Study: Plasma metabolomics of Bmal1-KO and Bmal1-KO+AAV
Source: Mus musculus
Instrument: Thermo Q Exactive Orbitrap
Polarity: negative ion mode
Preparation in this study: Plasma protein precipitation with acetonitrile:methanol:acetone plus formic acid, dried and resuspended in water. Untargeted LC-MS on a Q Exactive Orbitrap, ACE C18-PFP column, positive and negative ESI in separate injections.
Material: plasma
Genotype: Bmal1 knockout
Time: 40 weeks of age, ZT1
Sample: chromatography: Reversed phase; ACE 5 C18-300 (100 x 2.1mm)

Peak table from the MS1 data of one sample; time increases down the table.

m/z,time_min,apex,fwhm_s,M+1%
142.999,2.04,1.8e5,3,-
206.012,2.05,1.4e5,4,-
313.065,2.05,2.0e5,27,-
228.135,2.06,1.2e5,3,10
162.839,2.07,3.1e5,3,-
145.062,2.07,2.6e5,3,7
186.984,2.07,1.1e5,3,-
218.994,2.07,6.5e5,3,6
78.985,2.07,3.9e5,3,-
160.842,2.07,3.2e5,3,-
303.020,2.07,1.1e5,2,13
208.965,2.08,1.3e5,4,-
251.028,2.08,3.5e5,5,9
428.083,2.09,1.4e5,5,-
158.978,2.09,2.7e5,14,-
198.038,2.09,2.4e5,5,-
137.035,2.10,8.8e5,3,7
263.020,2.10,1.3e5,4,-
198.936,2.10,1.1e5,14,-
132.012,2.11,1.4e5,7,-
146.939,2.11,2.4e5,14,-
197.984,2.11,1.2e5,5,-
146.983,2.11,1.2e5,11,-
174.956,2.12,8.0e5,14,-
190.928,2.12,2.3e5,14,-
201.038,2.12,1.4e5,4,7
157.012,2.12,5.2e5,13,5
178.977,2.12,3.0e5,14,-
187.072,2.12,7.2e5,5,7
229.082,2.13,2.0e5,4,10
169.048,2.13,1.2e5,3,6
180.973,2.14,1.6e5,13,-
153.067,2.14,2.7e5,4,8
101.024,2.15,5.1e5,6,5
125.022,2.15,3.1e5,4,4
158.046,2.15,2.0e5,4,7
214.035,2.17,1.6e5,6,-
284.125,2.18,1.2e5,3,17
182.991,2.18,8.9e5,4,6
232.046,2.18,2.4e5,6,-
252.996,2.18,1.6e5,3,9
172.962,2.18,1.6e5,4,6
71.013,2.19,3.0e5,4,4
227.017,2.19,1.1e5,5,8
162.839,2.20,9.1e5,5,3
160.842,2.21,9.4e5,5,-
129.019,2.21,3.3e5,4,6
173.082,2.21,1.4e5,4,9
251.028,2.22,6.9e5,5,8
185.056,2.22,6.6e5,6,-
215.067,2.22,2.3e5,4,-
215.032,2.23,2.2e5,17,7
175.024,2.23,3.1e5,6,-
241.033,2.23,2.2e5,3,11
215.054,2.24,5.4e5,4,-
232.997,2.25,4.4e5,6,-
188.017,2.25,1.9e5,3,-
172.031,2.25,4.4e5,6,-
90.027,2.25,3.2e5,56,-
162.996,2.25,2.5e5,5,-
202.964,2.25,3.1e5,4,4
160.998,2.26,7.4e5,5,-
283.103,2.26,2.4e5,3,12
259.998,2.26,2.2e5,3,-
261.006,2.26,1.6e5,3,-
291.039,2.26,4.8e5,3,10
239.014,2.26,3.5e5,6,-
215.073,2.27,9.3e5,3,-
275.062,2.27,1.7e5,3,-
297.056,2.27,4.5e5,3,12
323.134,2.27,1.3e5,2,12
207.087,2.27,1.1e5,3,-
245.043,2.27,3.5e5,4,9
214.077,2.27,2.4e5,4,-
228.135,2.27,1.1e5,3,-
231.045,2.28,9.3e5,3,-
312.108,2.28,2.6e5,4,17
217.119,2.28,2.0e5,3,-
187.001,2.28,2.0e5,6,-
382.098,2.28,1.2e5,2,29
418.140,2.28,1.2e5,3,43
265.092,2.29,3.9e5,3,13
333.051,2.29,2.1e5,3,-
180.016,2.29,1.6e5,3,-
287.046,2.29,1.1e5,3,-
276.103,2.29,2.7e5,3,13
187.025,2.29,1.1e5,4,-
389.187,2.29,9.1e5,3,19
304.098,2.29,5.7e5,4,13
248.114,2.29,2.1e5,3,15
119.035,2.29,1.1e5,7,-
258.092,2.30,4.1e5,3,12
219.009,2.30,4.0e5,4,-
191.013,2.30,3.5e5,3,-
160.061,2.30,2.0e5,3,-
205.035,2.30,1.4e5,4,-
318.087,2.30,1.3e5,4,9
221.066,2.30,6.1e5,4,-
145.050,2.30,4.6e5,4,8
576.282,2.30,3.2e5,4,31
128.071,2.30,1.2e5,6,-
187.072,2.30,1.1e5,5,-
256.116,2.30,4.3e5,4,11
283.163,2.30,2.5e5,5,-
310.150,2.30,1.4e5,5,-
324.104,2.30,1.1e5,4,11
361.106,2.31,2.2e5,4,-
547.328,2.31,8.4e5,4,29
204.981,2.31,4.8e5,4,7
276.017,2.31,2.7e5,6,-
202.072,2.31,1.7e5,4,10
445.187,2.31,1.5e5,4,-
491.193,2.31,1.4e5,4,28
165.022,2.32,2.1e5,4,-
145.014,2.32,1.2e5,4,-
102.957,2.33,1.8e5,6,-
462.240,2.33,4.9e5,3,21
260.045,2.33,2.9e5,5,-
357.177,2.33,1.4e5,4,23
244.067,2.33,1.3e5,5,20
266.062,2.33,2.6e5,5,8
96.969,2.33,1.5e5,3,-
272.088,2.34,7.6e5,4,11
226.083,2.34,4.8e5,4,11
355.125,2.34,4.3e5,5,14
151.040,2.34,2.6e5,3,10
262.060,2.34,2.5e5,5,9
377.150,2.34,1.6e5,3,20
169.050,2.34,3.2e5,3,11
180.973,2.34,1.8e5,6,-
216.099,2.36,7.1e5,4,-
201.038,2.36,1.4e5,3,7
181.012,2.36,1.3e5,16,-
178.977,2.36,1.8e5,5,-
198.038,2.36,5.6e5,3,6
174.956,2.36,5.2e5,6,4
158.978,2.36,1.5e5,6,13
242.064,2.36,1.4e5,2,-
88.040,2.37,5.0e5,4,-
330.130,2.37,2.0e5,6,15
222.044,2.37,1.3e5,4,-
190.928,2.37,1.1e5,5,-
283.090,2.37,1.3e5,2,-
283.103,2.37,1.1e5,2,6
256.080,2.38,4.2e5,3,11
147.066,2.38,3.7e5,3,7
162.839,2.39,2.1e5,2,-
231.045,2.39,1.3e5,2,18
297.056,2.39,1.2e5,3,-
160.842,2.39,2.3e5,2,-
189.032,2.39,1.6e5,3,-
247.073,2.40,4.8e5,2,10
264.000,2.40,2.0e5,4,-
270.059,2.40,1.4e5,3,9
77.054,2.41,2.8e5,3,-
142.051,2.41,2.4e5,5,-
244.052,2.41,2.1e5,3,-
261.052,2.42,7.9e5,3,-
120.038,2.42,3.7e5,4,-
174.977,2.42,2.9e5,7,-
300.991,2.44,3.6e5,5,12
273.003,2.44,3.5e5,4,-
294.973,2.44,1.3e5,4,-
310.947,2.44,1.3e5,4,-
221.006,2.44,1.2e5,4,-
201.996,2.44,1.1e5,7,-
299.038,2.44,1.1e5,4,-
279.009,2.44,8.6e5,4,10
287.957,2.44,1.5e5,3,-
271.093,2.44,2.7e5,4,9
391.019,2.44,2.0e5,3,10
397.036,2.45,4.8e5,3,15
139.001,2.45,1.9e5,6,-
288.965,2.45,2.3e5,4,9
259.002,2.45,2.3e5,3,-
200.972,2.45,1.6e5,5,-
236.968,2.45,1.2e5,5,-
203.031,2.46,3.2e5,5,6
216.944,2.46,1.5e5,5,-
176.974,2.46,1.1e5,7,-
229.033,2.47,1.1e5,8,-
206.988,2.48,2.9e5,7,-
265.030,2.48,2.6e5,3,9
245.024,2.48,1.6e5,6,-
286.140,2.49,2.2e5,3,13
194.960,2.49,1.1e5,4,-
299.063,2.49,1.4e5,2,18
291.039,2.50,1.7e5,3,11
297.056,2.50,1.9e5,3,13
231.045,2.50,1.4e5,3,-
245.042,2.50,1.1e5,3,-
160.998,2.51,4.0e5,3,5
232.998,2.51,3.0e5,4,8
202.964,2.51,1.8e5,4,-
215.073,2.52,3.0e5,3,11
239.015,2.52,1.9e5,3,5
96.969,2.52,1.5e5,9,-
168.030,2.52,1.4e5,4,6
215.053,2.52,3.3e5,3,8
188.017,2.52,1.1e5,2,-
283.103,2.52,1.1e5,2,7
190.928,2.53,1.3e5,4,-
147.066,2.53,3.7e5,4,8
124.040,2.53,1.1e5,3,6
311.086,2.53,6.3e5,3,14
146.938,2.53,1.6e5,4,-
325.065,2.54,2.1e5,6,-
297.070,2.55,1.3e5,7,12
164.836,2.56,1.1e5,4,-
102.056,2.56,1.6e5,3,-
208.137,2.56,1.4e5,3,-
140.150,2.56,4.4e5,3,8
155.046,2.56,1.3e5,3,-
190.017,2.57,7.0e5,3,14
160.061,2.57,1.5e5,6,-
160.842,2.57,3.7e5,4,-
162.839,2.57,3.6e5,4,-
183.041,2.57,2.7e5,4,-
310.929,2.57,1.9e5,3,-
243.015,2.58,4.8e5,6,-
145.062,2.58,3.0e5,4,10
221.032,2.58,1.7e5,5,-
331.126,2.58,1.5e5,3,19
312.926,2.58,1.1e5,3,-
220.939,2.58,2.7e5,9,-
123.056,2.58,2.0e5,4,-
461.090,2.58,1.4e5,4,-
131.035,2.58,1.8e5,5,-
142.070,2.58,1.4e5,4,-
245.012,2.59,1.6e5,6,-
338.133,2.59,1.6e5,5,-
102.956,2.59,1.1e5,6,-
260.045,2.60,4.2e5,10,-
321.031,2.60,3.8e5,6,12
657.267,2.60,3.6e5,3,31
315.014,2.60,1.7e5,6,-
686.221,2.60,1.7e5,3,-
269.018,2.60,1.3e5,5,-
365.120,2.60,2.5e5,5,-
254.047,2.60,3.3e5,6,-
517.209,2.60,1.9e5,4,23
631.251,2.61,1.4e5,3,49
231.061,2.61,1.1e5,4,-
602.298,2.61,4.3e5,4,32
270.034,2.61,1.3e5,7,-
96.969,2.61,1.4e5,2,-
361.106,2.62,1.7e5,7,-
174.012,2.62,1.1e5,3,-
265.988,2.62,1.1e5,4,-
462.240,2.62,5.0e5,5,-
113.024,2.62,4.6e5,6,7
162.077,2.62,1.2e5,6,-
136.107,2.63,3.3e5,7,-
85.029,2.63,1.5e5,5,-
111.009,2.63,1.4e5,5,-
576.282,2.63,1.7e5,4,33
215.032,2.63,1.7e5,6,9
547.328,2.64,6.5e5,4,28
142.051,2.64,2.1e5,4,7
236.059,2.64,1.9e5,4,13
187.072,2.64,1.7e5,4,9
491.193,2.64,1.1e5,4,-
377.150,2.64,2.3e5,6,18
244.067,2.64,1.9e5,9,19
463.243,2.64,1.1e5,5,-
129.019,2.64,9.6e5,6,-
266.062,2.64,3.1e5,9,9
283.163,2.64,1.4e5,5,13
167.082,2.64,1.3e5,4,5
276.017,2.65,3.0e5,10,-
96.969,2.65,1.4e5,1,-
128.072,2.65,1.2e5,5,-
102.956,2.65,1.8e5,54,-
144.030,2.66,3.4e5,4,7
257.028,2.68,1.2e5,4,14
174.077,2.70,2.0e5,6,8
158.046,2.70,1.5e5,8,7
159.041,2.71,2.6e5,4,6
184.072,2.73,1.1e5,4,-
286.140,2.75,2.0e5,6,14
164.058,2.78,2.7e5,4,6
398.993,2.78,1.2e5,3,16
300.015,2.79,1.9e5,5,11
323.977,2.79,1.1e5,4,8
186.994,2.79,1.1e5,5,-
255.989,2.79,3.8e5,4,9
171.041,2.79,3.3e5,5,8
158.925,2.84,3.5e5,6,-
201.038,2.85,2.6e5,10,6
224.999,2.85,1.1e5,17,-
96.969,2.86,1.5e5,19,-
292.140,2.86,6.1e5,6,14
202.108,2.87,2.5e5,6,11
360.127,2.87,1.2e5,5,17
137.035,2.91,4.0e5,4,7
194.049,2.91,1.3e5,4,12
222.044,2.92,2.3e5,5,-
147.066,2.94,3.9e5,5,7
204.124,3.00,1.8e5,7,-
96.969,3.00,1.4e5,1,-
96.969,3.01,1.3e5,1,-
334.097,3.01,3.3e5,6,-
358.059,3.01,1.2e5,5,-
319.077,3.02,1.5e5,5,-
111.020,3.02,5.9e5,5,-
200.056,3.02,2.6e5,4,11
347.109,3.02,1.7e5,6,-
379.037,3.03,5.1e5,5,13
333.057,3.03,3.5e5,4,13
306.057,3.03,2.1e5,4,-
331.078,3.03,1.8e5,4,14
110.024,3.03,1.4e5,4,-
327.024,3.03,1.1e5,5,-
167.046,3.03,3.3e5,4,9
411.115,3.03,2.3e5,3,20
342.986,3.03,1.3e5,4,-
431.141,3.03,1.6e5,7,-
357.055,3.04,9.5e5,5,-
359.109,3.04,2.8e5,5,15
320.092,3.08,1.5e5,5,14
286.140,3.08,4.1e5,6,-
160.044,3.09,1.1e5,5,-
353.048,3.13,4.3e5,5,15
292.140,3.15,8.0e5,6,13
202.108,3.15,3.6e5,6,10
360.128,3.15,1.5e5,6,16
162.982,3.17,1.2e5,9,-
189.088,3.18,3.1e5,4,8
206.007,3.18,1.7e5,4,8
227.053,3.18,1.5e5,11,-
138.019,3.19,7.1e5,5,7
229.032,3.19,1.3e5,5,8
251.015,3.19,1.1e5,10,10
186.040,3.21,3.6e5,5,-
167.035,3.22,6.4e5,5,9
183.027,3.24,5.7e5,11,7
238.094,3.28,1.3e5,5,11
147.066,3.31,4.1e5,5,7
129.019,3.34,3.8e5,5,6
257.089,3.35,1.5e5,4,12
257.041,3.35,1.6e5,6,-
180.052,3.37,1.3e5,5,6
172.061,3.38,1.4e5,5,7
242.943,3.41,1.2e5,48,-
174.077,3.42,2.2e5,5,8
265.092,3.42,3.9e5,5,11
197.031,3.45,3.7e5,7,6
167.021,3.45,2.9e5,7,-
340.067,3.46,2.6e5,9,-
248.960,3.46,1.3e5,53,-
180.973,3.47,2.5e5,53,-
96.969,3.47,1.5e5,29,-
236.079,3.47,1.3e5,6,-
157.012,3.48,6.2e5,53,-
224.999,3.48,1.4e5,7,6
201.038,3.49,3.5e5,2,5
174.002,3.49,1.5e5,6,-
292.080,3.49,1.8e5,2,15
125.036,3.50,1.3e5,4,-
316.041,3.51,3.7e5,10,-
359.098,3.51,4.1e5,6,16
245.114,3.52,3.9e5,4,13
96.969,3.52,1.5e5,4,-
325.996,3.52,1.4e5,7,-
249.057,3.53,4.7e5,8,-
199.025,3.53,3.6e5,3,10
342.119,3.53,3.2e5,4,19
310.024,3.53,2.7e5,7,14
89.991,3.53,1.1e5,33,-
292.140,3.54,4.7e5,5,-
179.021,3.54,4.2e5,4,-
212.056,3.54,2.4e5,4,-
400.099,3.54,1.1e5,5,-
361.140,3.54,6.5e5,4,19
196.061,3.54,3.4e5,5,12
586.177,3.54,2.8e5,5,-
150.056,3.54,2.4e5,5,-
163.040,3.54,2.2e5,5,12
117.019,3.54,2.0e5,6,-
240.022,3.54,2.0e5,7,-
110.970,3.54,1.8e5,11,-
242.067,3.54,1.2e5,5,-
254.074,3.54,3.4e5,8,-
202.108,3.54,2.1e5,5,13
204.981,3.54,1.9e5,4,-
367.160,3.54,1.2e5,4,-
119.050,3.54,1.1e5,4,-
276.054,3.54,1.1e5,7,-
237.091,3.55,5.6e5,4,-
399.096,3.55,4.7e5,5,-
162.023,3.55,3.6e5,4,12
226.072,3.55,1.9e5,5,11
200.965,3.55,2.9e5,194,-
451.110,3.55,1.5e5,6,-
445.093,3.55,1.2e5,5,-
238.025,3.55,6.5e5,7,-
182.071,3.55,4.2e5,5,-
405.102,3.55,2.7e5,6,28
206.049,3.55,1.6e5,4,-
216.043,3.55,1.2e5,4,-
